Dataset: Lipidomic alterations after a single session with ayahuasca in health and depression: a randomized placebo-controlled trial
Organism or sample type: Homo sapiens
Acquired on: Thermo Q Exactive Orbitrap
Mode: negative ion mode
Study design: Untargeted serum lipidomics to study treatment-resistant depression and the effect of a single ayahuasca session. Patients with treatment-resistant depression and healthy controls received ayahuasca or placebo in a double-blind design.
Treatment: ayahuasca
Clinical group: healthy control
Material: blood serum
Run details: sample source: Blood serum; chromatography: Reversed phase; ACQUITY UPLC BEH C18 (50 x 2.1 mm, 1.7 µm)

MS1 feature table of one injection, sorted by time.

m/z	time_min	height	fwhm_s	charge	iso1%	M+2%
756.9960	13.49	5.4e5	10	1	40	-
224.9928	13.49	5.2e5	20	-	-	-
605.0242	13.49	4.6e5	12	-	-	-
854.9769	13.49	4.6e5	17	-	-	-
536.9746	13.49	4.1e5	15	-	-	-
518.9660	13.49	3.4e5	11	-	-	-
732.9449	13.49	3.0e5	4	-	-	-
509.0051	13.49	2.7e5	13	-	-	-
189.9796	13.49	2.6e5	22	-	-	-
508.9368	13.49	2.5e5	4	-	-	-
425.0404	13.49	2.4e5	13	-	-	-
912.9243	13.49	2.3e5	8	-	-	-
836.9388	13.49	2.3e5	7	-	-	-
503.0254	13.49	1.9e5	5	-	-	-
319.1764	13.49	1.2e5	5	-	-	-
554.9719	13.51	4.9e5	13	-	-	-
345.0347	13.51	3.3e5	14	-	-	-
219.9991	13.51	3.1e5	26	-	-	-
224.0231	13.51	2.7e5	9	-	-	-
763.0130	13.51	2.5e5	9	-	-	-
125.0971	13.51	2.0e5	21	-	-	-
173.0455	13.51	1.7e5	7	-	-	-
848.8767	13.51	1.6e5	5	-	-	-
751.5688	13.52	5.7e5	9	1	57	43
670.5746	13.52	4.8e5	7	1	41	-
674.9932	13.52	4.5e5	14	1	35	-
508.2405	13.52	2.4e5	9	-	-	-
450.1983	13.52	2.4e5	12	-	-	-
257.1030	13.52	2.3e5	11	-	-	-
433.2440	13.52	1.9e5	10	-	-	-
517.3004	13.52	1.8e5	5	-	-	-
469.2210	13.52	1.7e5	14	-	-	-
241.1806	13.52	1.7e5	5	-	-	-
510.3288	13.53	4.6e5	7	-	-	-
643.5551	13.53	4.3e5	7	-	-	-
618.9777	13.53	3.6e5	15	-	-	-
174.9924	13.53	3.5e5	28	-	-	-
365.1372	13.53	2.5e5	17	-	-	-
780.5896	13.53	2.5e5	7	-	-	-
494.2248	13.53	2.3e5	15	-	-	-
220.0106	13.53	2.2e5	14	-	-	-
536.2716	13.53	2.2e5	11	-	-	-
552.2666	13.53	2.0e5	10	-	-	-
421.0510	13.53	2.0e5	4	-	-	-
411.1793	13.53	1.9e5	8	-	-	-
449.0978	13.53	1.8e5	7	-	-	-
327.1812	13.53	1.7e5	5	-	-	-
375.1661	13.54	1.8e5	11	-	-	-
419.2293	13.54	1.7e5	13	-	-	-
650.9401	13.54	1.3e5	5	-	-	-
691.9735	13.56	2.6e5	11	-	-	-
539.3455	13.56	2.3e5	10	-	-	-
285.2073	13.56	1.2e5	6	-	-	-
777.6155	13.57	3.0e5	7	-	-	-
141.0111	13.57	3.0e5	6	-	-	-
423.1792	13.57	2.2e5	8	-	-	-
467.2055	13.57	1.8e5	18	-	-	-
459.2602	13.57	1.5e5	14	-	-	-
525.2478	13.57	1.4e5	4	-	-	-
403.2340	13.57	1.4e5	11	-	-	-
475.2915	13.57	1.3e5	8	-	-	-
354.0138	13.57	1.2e5	12	-	-	-
379.1534	13.58	1.9e5	8	-	-	-
125.8997	13.58	1.9e5	5	-	-	-
445.2446	13.58	1.8e5	15	-	-	-
409.1633	13.58	1.8e5	10	-	-	-
401.2179	13.58	1.7e5	7	-	-	-
389.2179	13.58	1.7e5	10	-	-	-
264.9462	13.59	3.7e5	19	-	-	-
234.9757	13.59	2.5e5	25	-	-	-
227.0354	13.59	1.8e5	5	-	-	-
387.1665	13.59	1.7e5	8	-	-	-
168.9994	13.59	1.3e5	5	-	-	-
451.2106	13.60	2.5e5	18	1	47	-
475.2547	13.60	2.5e5	13	-	-	-
489.2705	13.60	2.2e5	7	-	-	-
438.1986	13.60	1.8e5	10	-	-	-
389.1818	13.60	1.8e5	7	-	-	-
447.2237	13.60	1.7e5	13	-	-	-
127.9966	13.60	1.7e5	7	-	-	-
229.1079	13.60	1.7e5	9	-	-	-
218.0429	13.60	1.6e5	11	-	-	-
393.2779	13.60	1.6e5	11	-	-	-
503.2867	13.60	1.6e5	13	-	-	-
301.1295	13.60	1.5e5	6	-	-	-
345.2284	13.60	1.2e5	10	-	-	-
343.1396	13.60	9.9e4	6	-	-	-
478.2298	13.62	2.3e5	8	-	-	-
473.2758	13.62	2.3e5	12	-	-	-
403.1973	13.62	2.0e5	13	-	-	-
239.1289	13.62	2.0e5	13	-	-	-
241.1808	13.62	1.8e5	4	-	-	-
531.3179	13.62	1.8e5	6	-	-	-
333.1557	13.62	1.7e5	9	-	-	-
213.0159	13.62	1.7e5	4	-	-	-
491.2865	13.62	1.4e5	4	-	-	-
273.0983	13.62	1.1e5	6	-	-	-
473.2389	13.63	1.6e5	10	-	-	-
541.0033	13.63	1.6e5	7	-	-	-
443.2290	13.63	1.1e5	6	-	-	-
